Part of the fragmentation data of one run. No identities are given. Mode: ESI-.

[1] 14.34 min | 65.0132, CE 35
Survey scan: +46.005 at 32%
64.0055 <0.02> 64.9691 <0.01> 65.0133 <1.00>

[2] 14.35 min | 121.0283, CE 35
63.9240 <0.07> 65.0134 <0.10> 65.9974 <0.15> 79.0290 <0.07> 82.9805 <0.08> 87.0166 <0.06> 93.0334 <0.22> 94.0286 <0.08> 94.9919 <1.00> 106.0271 <0.08> 112.0951 <0.06> 114.8727 <0.07> 121.0284 <0.38>

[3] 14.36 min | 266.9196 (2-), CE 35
74.9925 <0.43> 123.6672 <0.15> 143.5917 <0.13> 174.9734 <0.26> 195.6059 <0.14> 205.4450 <0.15> 227.4398 <0.14> 240.4293 <0.21> 240.9301 <0.25> 240.9447 <0.43> 244.9254 <0.24> 249.9403 <0.16> 253.9171 <0.19> 253.9315 <0.19> 284.9415 <0.32> 292.9201 <1.00> 310.9302 <0.53> 318.9000 <0.14>

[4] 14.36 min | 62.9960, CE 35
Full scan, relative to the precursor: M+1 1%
60.9919 <0.01> 62.9961 <1.00>

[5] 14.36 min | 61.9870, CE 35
61.9871 <1.00> 61.9951 <0.24>

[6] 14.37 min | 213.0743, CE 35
63.9612 <0.10> 64.9691 <0.20> 65.9684 <0.01> 66.9648 <0.01> 92.0494 <0.03> 93.0527 <0.03> 136.0428 <0.03> 137.0465 <0.02> 141.0006 <0.04> 142.0042 <0.05> 146.0968 <0.01> 147.0999 <0.07> 148.1123 <0.01> 149.1156 <0.11> 156.0119 <0.01> 157.0153 <0.02> 213.0781 <1.00>

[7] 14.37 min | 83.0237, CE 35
65.0133 <0.02> 83.0238 <1.00>

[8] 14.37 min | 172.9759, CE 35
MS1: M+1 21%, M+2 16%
65.0133 <0.04> 74.9925 <0.48> 90.9701 <0.08> 91.0289 <0.03> 106.0398 <0.02> 119.0238 <0.04> 132.0558 <0.09> 132.9832 <1.00> 133.9839 <0.03> 146.0351 <0.05> 146.0715 <0.02> 154.9465 <0.08> 154.9588 <0.13> 172.9760 <0.86>

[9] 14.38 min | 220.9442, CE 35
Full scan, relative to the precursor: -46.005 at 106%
59.9581 <0.05> 63.9934 <0.06> 74.9925 <1.00> 75.9932 <0.14> 76.9901 <0.06> 93.9756 <0.05> 103.0675 <0.05> 185.9595 <0.11> 190.9746 <0.07> 194.9574 <0.12> 195.8926 <0.06> 207.9474 <0.18> 207.9560 <0.09> 216.9420 <0.05> 216.9536 <0.12> 220.9447 <0.36>

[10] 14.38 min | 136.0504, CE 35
64.9690 <0.23> 67.0290 <0.23> 71.9888 <0.14> 95.0238 <0.21> 96.0316 <0.49> 106.0398 <0.34> 109.0395 <0.44> 118.0398 <0.49> 136.0507 <1.00>

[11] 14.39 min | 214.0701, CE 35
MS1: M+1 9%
63.9612 <0.01> 64.9690 <0.03> 65.9570 <0.10> 66.9648 <0.21> 92.0493 <0.07> 93.0333 <0.01> 136.0228 <0.01> 138.0385 <0.05> 142.9964 <0.09> 146.0966 <0.09> 148.1122 <0.13> 148.9609 <0.01> 150.1187 <0.01> 158.0075 <0.04> 214.0702 <1.00>

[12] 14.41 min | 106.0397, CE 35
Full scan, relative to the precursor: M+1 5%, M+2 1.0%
64.0180 <0.10> 65.0133 <0.13> 79.0290 <0.01> 106.0398 <1.00>

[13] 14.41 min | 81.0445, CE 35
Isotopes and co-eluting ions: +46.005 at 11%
64.0181 <0.05> 65.0133 <0.18> 75.9214 <0.01> 78.9579 <0.02> 81.0446 <1.00>

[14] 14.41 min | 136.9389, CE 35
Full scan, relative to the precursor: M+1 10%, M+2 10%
136.8617 <0.04> 136.9390 <1.00> 136.9784 <0.01> 137.0346 <0.01>

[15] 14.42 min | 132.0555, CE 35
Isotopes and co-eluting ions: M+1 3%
50.0023 <0.03> 63.9667 <0.03> 64.0180 <0.06> 65.0133 <0.15> 67.0289 <0.58> 74.9926 <0.16> 77.0132 <0.02> 81.0446 <0.15> 91.0048 <0.02> 91.0289 <1.00> 93.0001 <0.04> 98.0561 <0.02> 105.0446 <0.28> 132.0556 <0.87>

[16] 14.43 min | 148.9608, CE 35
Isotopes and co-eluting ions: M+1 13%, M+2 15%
65.9973 <0.01> 72.9918 <0.02> 74.9926 <0.58> 87.0074 <0.02> 90.9700 <0.01> 106.0398 <0.04> 148.9609 <1.00>

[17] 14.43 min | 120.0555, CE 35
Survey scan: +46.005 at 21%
61.9871 <0.02> 65.0133 <0.03> 70.9073 <0.02> 79.0289 <0.03> 87.0513 <0.02> 94.9918 <0.06> 105.0320 <0.02> 120.0556 <1.00>

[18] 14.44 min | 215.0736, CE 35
65.9570 <0.10> 66.9649 <0.21> 92.0494 <0.02> 93.0527 <0.04> 132.9834 <0.02> 136.9389 <0.01> 138.0384 <0.03> 139.0418 <0.02> 142.9962 <0.04> 143.9997 <0.05> 144.0081 <0.05> 147.0999 <0.08> 148.9609 <0.07> 149.1155 <0.14> 159.0109 <0.02> 174.9402 <0.02> 192.9514 <0.01> 215.0737 <1.00>

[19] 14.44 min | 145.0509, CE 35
59.9855 <0.05> 69.9061 <0.04> 77.0133 <0.09> 101.0594 <0.05> 108.1457 <0.05> 118.0399 <1.00> 127.1272 <0.04> 127.1324 <0.05> 145.0509 <0.52>

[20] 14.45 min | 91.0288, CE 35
50.0024 <0.22> 59.9661 <0.03> 61.8852 <0.02> 64.0181 <0.04> 65.0132 <0.02> 74.9896 <0.36> 75.9610 <0.03> 91.0289 <1.00>

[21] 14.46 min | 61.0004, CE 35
60.9919 <1.00>

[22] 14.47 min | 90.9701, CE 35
50.0024 <0.07> 56.9003 <0.01> 59.9661 <0.02> 59.9838 <0.01> 64.0180 <0.02> 74.9895 <0.12> 78.0356 <0.01> 90.9701 <1.00>

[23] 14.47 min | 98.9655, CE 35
81.9519 <0.21> 98.9628 <1.00>

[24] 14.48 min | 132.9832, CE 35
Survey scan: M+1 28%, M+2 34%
64.0180 <0.02> 65.0133 <0.08> 68.0323 <0.02> 71.0126 <0.02> 74.9896 <0.03> 74.9925 <0.08> 81.0446 <0.01> 82.0398 <0.03> 91.0289 <0.11> 92.0242 <0.01> 92.0322 <0.03> 93.0001 <0.17> 105.0446 <0.02> 106.0400 <0.08> 115.0026 <0.04> 115.0210 <0.01> 125.8697 <0.01> 132.9833 <1.00>

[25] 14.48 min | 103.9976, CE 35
60.0079 <1.00> 65.0526 <0.09> 75.9934 <0.08> 79.1008 <0.09>

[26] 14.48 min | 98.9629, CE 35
81.9519 <0.20> 98.9628 <1.00>

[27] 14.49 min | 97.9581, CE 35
80.9555 <0.05> 81.9519 <0.01> 97.9583 <1.00>

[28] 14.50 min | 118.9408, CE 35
95.9510 <0.29> 118.9409 <1.00>

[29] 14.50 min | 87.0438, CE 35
55.1544 <0.07> 80.0118 <0.09> 87.0439 <1.00>

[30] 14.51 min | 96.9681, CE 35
79.9561 <1.00>

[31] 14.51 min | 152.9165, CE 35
152.9166 <1.00>

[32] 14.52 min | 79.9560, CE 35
79.9561 <1.00>

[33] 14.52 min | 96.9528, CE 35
79.9561 <1.00>

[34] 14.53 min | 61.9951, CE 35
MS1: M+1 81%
61.9871 <1.00> 61.9952 <0.29>

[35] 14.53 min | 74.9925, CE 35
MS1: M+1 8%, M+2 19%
59.9661 <0.01> 74.9925 <1.00>

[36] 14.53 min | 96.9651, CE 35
79.9561 <1.00>

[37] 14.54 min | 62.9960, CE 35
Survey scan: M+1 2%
62.9961 <1.00>

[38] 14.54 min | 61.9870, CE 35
61.9871 <1.00> 61.9952 <0.31>

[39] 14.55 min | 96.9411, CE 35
79.9561 <1.00>

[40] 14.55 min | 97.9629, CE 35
80.9555 <0.25> 81.9518 <0.08> 97.9628 <1.00>

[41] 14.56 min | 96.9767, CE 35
79.9561 <1.00>

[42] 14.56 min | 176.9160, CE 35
96.9588 <1.00> 97.0394 <0.02> 176.9161 <0.04>

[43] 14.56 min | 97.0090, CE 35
79.9561 <1.00>

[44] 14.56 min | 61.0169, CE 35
60.9919 <1.00>

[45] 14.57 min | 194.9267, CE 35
96.9589 <1.00>

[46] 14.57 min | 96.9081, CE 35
79.9561 <1.00>

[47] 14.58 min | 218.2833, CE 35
96.9589 <0.29> 97.9582 <0.04> 98.9547 <0.20> 98.9630 <0.04> 136.9390 <0.40> 137.9397 <0.87> 138.9363 <1.00> 215.8152 <0.03>

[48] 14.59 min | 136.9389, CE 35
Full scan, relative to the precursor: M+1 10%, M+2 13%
79.9561 <0.01> 136.9391 <1.00>

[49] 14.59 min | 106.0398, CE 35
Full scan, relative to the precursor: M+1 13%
64.0180 <0.11> 65.0133 <0.14> 106.0399 <1.00>

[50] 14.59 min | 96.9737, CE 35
79.9561 <1.00>

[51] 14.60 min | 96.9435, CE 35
79.9561 <1.00>

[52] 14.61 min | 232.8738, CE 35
96.9589 <0.46> 152.9166 <1.00> 170.9274 <0.09> 232.8740 <0.49>

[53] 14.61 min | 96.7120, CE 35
79.9561 <1.00>

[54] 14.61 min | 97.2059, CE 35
79.9561 <1.00>

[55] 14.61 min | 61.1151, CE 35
60.9919 <1.00>

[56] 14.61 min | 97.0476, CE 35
79.9561 <1.00>

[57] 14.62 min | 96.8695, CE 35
79.9561 <1.00>

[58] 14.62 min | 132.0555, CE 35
50.0025 <0.05> 64.0181 <0.09> 65.0133 <0.13> 67.0289 <0.73> 77.0133 <0.06> 78.0770 <0.04> 81.0446 <0.24> 91.0289 <1.00> 93.0001 <0.08> 105.0446 <0.35> 132.0557 <0.85>

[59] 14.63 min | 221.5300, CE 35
51.3456 <0.58> 55.4588 <0.53> 56.4616 <0.51> 61.2642 <0.60> 66.4902 <0.55> 66.4964 <0.71> 69.7438 <0.58> 70.0601 <0.55> 71.6862 <0.52> 72.4902 <0.58> 90.8201 <0.63> 103.7836 <0.62> 137.4285 <0.60> 139.9355 <1.00> 178.2770 <0.60>

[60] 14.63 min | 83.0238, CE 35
61.9794 <0.01> 65.0133 <0.02> 70.0084 <0.01> 83.0238 <1.00>

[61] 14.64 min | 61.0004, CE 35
60.9919 <1.00>

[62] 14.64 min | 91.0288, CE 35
50.0024 <0.25> 57.8983 <0.01> 59.9661 <0.05> 64.0180 <0.03> 65.0135 <0.02> 74.9895 <0.29> 75.9609 <0.03> 86.9600 <0.01> 91.0289 <1.00>

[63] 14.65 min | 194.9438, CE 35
96.9588 <1.00>

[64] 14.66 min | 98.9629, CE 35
81.9519 <1.00>

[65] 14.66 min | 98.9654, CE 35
81.9519 <0.22> 98.9629 <1.00>

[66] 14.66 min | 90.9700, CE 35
50.0024 <0.21> 59.9660 <0.04> 64.0180 <0.04> 74.9895 <0.23> 75.9610 <0.05> 90.9701 <1.00>

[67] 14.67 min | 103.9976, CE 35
53.0276 <0.08> 60.0079 <1.00> 62.9692 <0.08> 73.0826 <0.07> 93.8686 <0.08> 96.9736 <0.07>

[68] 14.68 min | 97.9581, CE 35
80.9555 <0.05> 80.9603 <0.01> 81.9519 <0.01> 97.9583 <1.00>

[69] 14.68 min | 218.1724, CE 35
96.9589 <0.25> 97.9582 <0.06> 98.9547 <0.15> 98.9629 <0.02> 136.9390 <0.30> 137.9397 <1.00> 138.9363 <0.63> 155.9503 <0.02>

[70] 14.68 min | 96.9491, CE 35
79.9561 <1.00>

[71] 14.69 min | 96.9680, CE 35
79.9561 <1.00>

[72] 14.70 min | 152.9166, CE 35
152.9167 <1.00>

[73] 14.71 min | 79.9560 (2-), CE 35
79.9561 <1.00>

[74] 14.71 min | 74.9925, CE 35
59.9660 <0.02> 74.9926 <1.00>

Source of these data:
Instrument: Q Exactive
Time: 6 hours
Method: HILIC negative mode DDA
Setting: Puget Sound seawater, 8 m depth, summer
Treatment: 13C7,15N-labelled homarine
Material: marine particulate matter on filter
Latitude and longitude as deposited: 48.15 N, 123.01 W
Dose: 90 nM
Title: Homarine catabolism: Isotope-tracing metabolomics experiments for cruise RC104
